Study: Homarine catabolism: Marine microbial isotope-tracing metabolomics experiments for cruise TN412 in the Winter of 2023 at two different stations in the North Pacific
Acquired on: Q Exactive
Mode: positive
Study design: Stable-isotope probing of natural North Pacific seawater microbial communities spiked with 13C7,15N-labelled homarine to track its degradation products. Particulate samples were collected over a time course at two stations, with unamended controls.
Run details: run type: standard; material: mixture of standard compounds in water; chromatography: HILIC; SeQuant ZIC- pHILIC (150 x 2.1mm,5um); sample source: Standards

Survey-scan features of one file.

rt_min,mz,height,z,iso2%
14.93,214.971,2.6e4,-,-
14.94,113.110,8.3e4,-,-
14.96,76.076,3.6e4,-,-
14.99,95.050,1.1e5,-,-
14.99,93.070,7.0e4,-,-
14.99,635.129,4.8e4,1,-
14.99,329.052,4.6e4,2,-
14.99,274.041,4.3e4,-,-
14.99,318.068,3.6e4,-,-
14.99,129.066,2.6e4,-,-
15.00,297.057,1.1e5,1,17
15.00,256.030,9.3e4,-,-
15.00,165.051,2.8e4,-,-
15.03,307.083,1.1e5,2,-
15.07,328.978,3.1e4,-,-
15.08,95.050,1.2e5,-,-
15.08,346.055,5.1e4,2,-
15.08,221.992,3.8e4,-,-
15.08,203.981,3.6e4,-,-
15.10,245.008,1.7e5,1,17
15.10,284.988,5.4e4,-,-
15.10,260.986,4.9e4,-,-
15.10,187.000,3.9e4,-,-
15.10,318.975,3.2e4,-,-
15.10,140.997,2.6e4,-,-
15.11,364.944,3.4e4,-,-
15.11,215.088,3.3e4,-,-
15.13,60.058,5.1e4,-,-
15.13,219.959,2.9e4,-,-
15.14,112.051,3.7e4,-,-
15.16,304.977,3.0e4,-,-
15.17,221.008,1.2e5,1,-
15.17,113.109,8.1e4,-,-
15.19,112.062,8.6e4,-,-
15.19,260.001,6.4e4,-,-
15.19,276.965,5.7e4,-,-
15.19,112.175,2.9e4,-,-
15.19,159.022,2.5e4,-,-
15.21,96.089,1.4e5,-,-
15.21,70.066,6.2e4,-,-
15.21,96.045,4.6e4,-,-
15.21,348.967,4.6e4,1,-
15.21,236.985,2.7e4,-,-
15.22,218.975,1.1e5,-,-
15.22,384.934,3.5e4,-,-
15.24,224.979,1.3e5,1,-
15.24,258.955,6.1e4,-,-
15.24,282.969,4.9e4,-,-
15.24,112.051,3.8e4,-,-
15.24,223.945,2.6e4,-,-
15.25,95.050,9.6e4,-,-
15.25,242.977,5.4e4,-,-
15.25,241.943,3.5e4,-,-
15.27,90.092,9.2e4,-,-
15.27,91.030,3.8e4,-,-
15.27,140.997,3.1e4,-,-
15.27,257.920,3.1e4,-,-
15.28,284.004,6.0e4,1,-
15.30,86.061,1.0e5,-,-
15.31,113.109,7.1e4,-,-
15.31,146.980,6.9e4,-,-
15.31,114.119,6.8e4,-,-
15.31,299.981,4.7e4,-,-
15.34,95.050,1.1e5,-,-
15.34,60.058,5.5e4,-,-
15.38,215.088,3.3e4,-,-
15.38,141.005,2.7e4,-,-
15.41,105.111,2.2e5,-,-
15.41,60.045,1.7e5,-,-
15.41,94.546,8.6e4,-,-
15.41,77.039,3.2e4,-,-
15.42,136.062,5.4e4,-,-
15.44,195.025,2.9e4,-,-
15.45,259.147,2.4e4,-,-
15.48,105.045,2.8e4,-,-
15.48,152.082,2.7e4,-,-
15.51,217.007,2.5e4,-,-
15.53,97.076,9.6e4,-,-
15.53,117.066,8.3e4,-,-
15.53,102.067,4.7e4,-,-
15.53,105.104,3.2e4,-,-
15.53,167.093,2.8e4,-,-
15.53,76.076,2.5e4,-,-
15.55,73.077,1.5e5,-,-
15.55,101.071,1.1e5,-,-
15.55,126.066,5.5e4,-,-
15.55,96.958,5.5e4,-,-
15.55,137.082,4.8e4,-,-
15.55,124.004,4.1e4,-,-
15.55,69.045,3.6e4,-,-
15.55,91.029,3.0e4,-,-
15.55,62.982,2.9e4,-,-
15.55,156.077,2.6e4,-,-
15.55,87.092,2.5e4,-,-
15.56,114.066,4.5e4,-,-
15.56,136.087,3.4e4,-,-
15.58,112.051,3.4e4,-,-
15.58,100.051,2.6e4,-,-
15.61,74.061,1.2e5,-,-
15.62,94.546,7.0e4,-,-
15.62,124.004,3.0e4,-,-
15.64,95.050,1.0e5,-,-
15.64,60.058,5.4e4,-,-
15.64,313.176,2.6e4,-,-
15.65,113.109,7.5e4,-,-
15.65,120.972,4.9e4,-,-
15.65,163.033,2.9e4,-,-
15.69,95.024,5.8e4,-,-
15.69,216.095,3.7e4,-,-
15.70,80.050,1.4e5,-,-
15.70,94.546,8.1e4,-,-
15.72,199.006,6.4e4,-,-
15.73,138.066,4.0e4,-,-
15.75,369.135,4.6e4,-,-
15.75,112.051,3.4e4,-,-
15.76,95.050,9.8e4,-,-
15.79,273.003,2.9e4,-,-
15.81,273.163,3.3e4,-,-
15.81,141.005,2.9e4,-,-
15.83,60.058,4.9e4,-,-
15.83,61.048,2.8e4,-,-
15.84,82.066,7.1e4,-,-
15.84,94.546,6.6e4,-,-
15.84,242.020,3.0e4,-,-
15.86,80.050,1.9e5,1,-
15.86,112.051,4.1e4,-,-
15.87,368.114,4.3e4,-,-
15.87,283.050,4.0e4,-,-
15.89,113.110,6.8e4,-,-
15.90,80.050,1.8e5,1,-
15.92,165.071,1.1e5,-,-
15.92,267.976,2.9e4,-,-
15.95,245.115,3.2e4,-,-
15.98,94.546,6.3e4,-,-
15.98,141.005,3.0e4,-,-
16.03,244.112,2.0e5,-,-
16.04,214.971,2.8e4,-,-
16.06,112.087,7.2e4,-,-
16.06,128.954,4.4e4,-,-
16.06,114.066,4.1e4,-,-
16.06,112.051,3.5e4,-,-
16.06,124.004,3.4e4,-,-
16.06,127.087,2.9e4,-,-
16.06,149.082,2.9e4,-,-
16.06,129.066,2.9e4,-,-
16.06,62.982,2.7e4,-,-
16.06,114.559,2.6e4,-,-
16.06,115.087,2.6e4,-,-
16.06,186.944,2.5e4,-,-
16.06,127.050,2.5e4,-,-
16.06,84.045,2.4e4,-,-
16.07,140.082,6.4e4,-,-
16.07,60.058,5.5e4,-,-
16.07,158.154,3.5e4,-,-
16.07,128.082,3.5e4,-,-
16.07,176.093,2.5e4,-,-
16.09,221.023,4.1e4,-,-
16.11,95.050,1.0e5,-,-
16.12,60.045,1.8e5,-,-
16.12,94.066,6.6e4,-,-
16.12,116.082,2.6e4,-,-
16.12,254.999,2.5e4,-,-
16.14,120.972,5.4e4,-,-
16.15,239.985,6.1e4,-,-
16.15,69.045,5.0e4,-,-
16.15,106.087,4.3e4,-,-
16.15,123.067,4.2e4,-,-
16.15,216.095,3.5e4,-,-
16.15,152.082,3.0e4,-,-
16.15,115.050,2.7e4,-,-
16.15,156.077,2.7e4,-,-
16.17,122.071,7.7e4,-,-
16.17,137.984,4.7e4,-,-
16.17,98.060,2.5e4,-,-
16.21,91.030,3.6e4,-,-
16.23,94.546,6.6e4,-,-
16.25,105.045,2.5e4,-,-
16.26,124.051,2.4e4,-,-
16.28,124.004,3.2e4,-,-
16.29,112.051,3.7e4,-,-
16.29,122.547,2.8e4,-,-
16.31,143.011,4.1e4,-,-
16.32,219.989,3.0e4,-,-
16.35,113.110,7.5e4,-,-
16.37,95.050,1.1e5,-,-
16.37,85.077,8.2e4,-,-
16.37,94.546,8.2e4,-,-
16.37,103.087,5.3e4,-,-
16.37,60.058,5.3e4,-,-
16.40,496.918,3.0e4,-,-
16.43,124.004,3.1e4,-,-
16.43,437.997,2.8e4,-,-
16.43,108.056,2.5e4,-,-
16.45,60.058,5.6e4,-,-
16.45,165.064,2.7e4,-,-
16.46,239.964,2.9e4,-,-
16.48,182.031,1.7e5,-,-
16.49,201.039,5.4e4,-,-
16.53,111.039,7.4e4,-,-
16.53,253.965,6.0e4,-,-
16.53,223.987,4.8e4,-,-
16.53,232.984,4.7e4,-,-
16.53,200.042,4.5e4,-,-
16.54,98.072,2.0e5,-,-
16.56,124.004,3.2e4,-,-
16.60,60.058,5.2e4,-,-
16.60,138.027,2.5e4,-,-
16.63,93.022,9.3e4,-,-
16.65,90.092,9.4e4,-,-
16.68,180.044,1.4e5,-,-
16.71,270.166,3.3e4,-,-
16.71,215.164,2.8e4,-,-
16.73,95.050,1.2e5,-,-
16.74,144.138,7.8e4,-,-
16.74,191.164,6.8e4,-,-
16.74,184.029,3.2e4,-,-
16.74,83.536,3.2e4,-,-
16.74,141.005,2.6e4,-,-
16.77,195.974,8.5e4,-,-
16.77,94.546,7.4e4,-,-
16.77,64.016,3.8e4,-,-
16.77,82.066,2.8e4,-,-
16.79,183.028,2.1e5,-,-
16.79,122.071,6.3e4,-,-
16.79,60.082,5.3e4,-,-
16.80,84.081,2.2e5,-,-
16.80,74.061,1.5e5,-,-
16.80,96.089,1.3e5,-,-
16.80,238.988,5.5e4,-,-
16.80,241.004,2.7e4,-,-
16.80,212.986,2.6e4,-,-
16.82,233.150,9.6e4,-,-
16.82,167.068,4.2e4,-,-
16.82,73.065,2.9e4,-,-
16.82,290.269,2.7e4,-,-
16.83,124.004,3.0e4,-,-
16.85,60.058,6.2e4,-,-
16.85,101.985,4.4e4,-,-
16.88,190.157,1.1e5,-,-
16.88,113.110,7.1e4,-,-
16.88,191.167,5.6e4,-,-
16.88,115.095,4.3e4,-,-
16.91,563.978,3.2e4,-,-
16.91,118.123,2.6e4,-,-
16.93,91.055,8.7e4,-,-
16.93,240.022,8.7e4,-,-
16.93,96.056,3.3e4,-,-
16.93,437.997,2.7e4,-,-
16.93,89.035,2.6e4,-,-
16.94,60.045,2.0e5,-,-
16.94,180.159,4.5e4,-,-
16.94,176.093,2.9e4,-,-
16.94,72.045,2.6e4,-,-
16.96,352.980,2.8e4,-,-
16.97,60.058,5.7e4,-,-
16.99,139.988,2.8e4,-,-
17.00,95.050,1.3e5,-,-
17.04,91.030,3.2e4,-,-
17.05,73.532,4.7e4,-,-
17.11,95.050,1.5e5,-,-
17.11,84.056,8.0e4,-,-
17.11,77.039,4.7e4,-,-
17.11,112.051,3.2e4,-,-
17.13,82.538,2.0e5,-,-
17.14,105.045,2.9e4,-,-
17.16,124.051,3.0e4,-,-
17.19,95.050,1.7e5,-,-
17.25,94.546,8.6e4,-,-
17.25,60.058,5.6e4,-,-
17.25,218.003,2.5e4,-,-
17.27,142.996,2.6e4,-,-
17.28,95.050,1.4e5,-,-
17.28,113.110,5.9e4,-,-
17.30,501.914,2.6e4,-,-
17.35,156.991,2.5e4,-,-
17.39,193.002,2.4e4,-,-
17.41,199.180,2.7e4,-,-
17.45,113.071,7.9e4,-,-
17.45,60.058,5.1e4,-,-
17.45,124.004,3.3e4,-,-
17.47,112.051,3.6e4,-,-
17.49,95.050,1.7e5,-,-
17.49,115.964,2.9e4,-,-
17.50,77.039,4.6e4,-,-
17.50,111.092,2.5e4,-,-
17.52,86.097,7.0e4,-,-
17.53,222.112,2.8e4,-,-
17.53,253.952,2.5e4,-,-
17.55,178.986,3.3e4,-,-
17.56,93.022,7.7e4,-,-
17.56,282.030,4.9e4,-,-
17.59,113.110,6.4e4,-,-
17.64,82.538,2.2e5,-,-
17.64,94.546,7.1e4,-,-
17.66,368.098,4.6e4,-,-
17.67,77.039,4.6e4,-,-
17.69,112.051,3.4e4,-,-
17.70,94.546,6.3e4,-,-
17.70,91.030,2.7e4,-,-
17.72,60.058,5.0e4,-,-
17.75,127.087,3.0e4,-,-
17.80,98.072,1.8e5,-,-
17.81,95.050,1.6e5,-,-
17.84,88.076,2.2e5,-,-
17.86,95.050,1.7e5,-,-
17.86,94.546,7.4e4,-,-
17.94,92.037,2.4e5,-,-
17.95,113.110,5.7e4,-,-
17.95,60.058,5.3e4,-,-
17.97,219.989,2.4e4,-,-
18.06,95.050,2.0e5,-,-
18.06,237.987,1.4e5,-,-
18.06,269.035,4.6e4,-,-
18.06,414.981,3.6e4,-,-
18.08,60.058,4.9e4,-,-
18.09,83.039,2.9e4,-,-
18.11,143.030,7.0e4,-,-
18.11,130.159,3.1e4,-,-
18.12,165.067,2.1e5,-,-
18.12,94.546,7.0e4,-,-
18.14,92.037,2.2e5,-,-
18.14,101.028,2.6e4,-,-
18.15,88.076,2.3e5,-,-
18.15,98.072,1.7e5,-,-
18.15,112.062,8.0e4,-,-
18.15,223.096,4.7e4,-,-
18.17,159.022,3.6e4,-,-
18.19,88.113,5.0e4,-,-
18.19,96.056,3.0e4,-,-
18.19,85.051,2.6e4,-,-
18.20,95.050,2.0e5,-,-
18.20,83.018,3.5e4,-,-
18.20,120.056,2.9e4,-,-
18.22,77.039,6.4e4,-,-
18.22,110.097,2.5e4,-,-
18.26,112.051,3.6e4,-,-
18.31,196.961,2.6e4,-,-
18.33,60.064,1.8e5,-,-
18.33,60.058,6.9e4,-,-
18.33,69.045,3.4e4,-,-
18.34,142.002,4.8e4,-,-
18.36,95.050,2.1e5,-,-
18.39,113.110,5.0e4,-,-
18.40,140.004,2.0e5,-,-
18.40,101.028,2.6e4,-,-
18.42,193.134,2.5e4,-,-
18.43,236.953,3.3e4,-,-
18.45,501.914,3.4e4,-,-
18.48,229.072,2.5e4,-,-
18.50,90.526,5.2e4,-,-
18.53,314.002,4.5e4,-,-
18.58,95.050,1.8e5,-,-
18.58,113.109,5.4e4,-,-
18.59,257.267,3.4e4,-,-
18.62,94.546,7.7e4,-,-
18.68,83.038,4.3e4,-,-
18.70,112.051,2.8e4,-,-
18.75,60.058,4.6e4,-,-
18.75,220.920,3.2e4,-,-
18.75,101.028,2.8e4,-,-
18.75,108.056,2.8e4,-,-
18.78,113.109,3.8e4,-,-
18.79,84.012,2.0e5,-,-
18.81,77.039,5.2e4,-,-
18.82,142.004,2.6e4,-,-
18.87,95.050,2.2e5,-,-
18.89,94.546,7.3e4,-,-
18.90,218.003,3.3e4,-,-
18.92,77.039,6.0e4,-,-
18.96,448.951,5.7e4,1,-
18.98,262.888,8.5e4,-,-
18.98,113.071,6.8e4,-,-
18.98,259.937,2.6e4,-,-
19.00,274.959,9.6e4,-,-
19.00,325.884,6.5e4,-,-
19.00,320.929,5.3e4,-,-
19.00,360.906,5.2e4,-,-
19.03,303.902,1.8e5,1,13
19.03,321.913,7.4e4,-,-
19.03,60.058,6.2e4,-,-
19.03,319.880,4.4e4,-,-
19.04,344.929,9.3e4,1,20
19.04,290.269,2.5e4,-,-
19.06,124.087,1.4e5,-,-
19.06,94.546,7.2e4,-,-
19.06,441.913,3.8e4,-,-
19.06,165.064,2.7e4,-,-
19.09,95.050,1.9e5,-,-
19.18,113.109,5.7e4,-,-
19.24,77.039,5.7e4,-,-
19.26,113.109,5.2e4,-,-
19.29,60.058,5.1e4,-,-
19.32,95.050,2.1e5,-,-
19.32,178.963,2.5e4,-,-
19.34,82.538,2.0e5,-,-
19.35,84.045,2.5e4,-,-
19.39,60.058,4.7e4,-,-
19.40,110.072,6.4e4,-,-
19.43,113.109,4.0e4,-,-
19.45,95.050,2.2e5,-,-
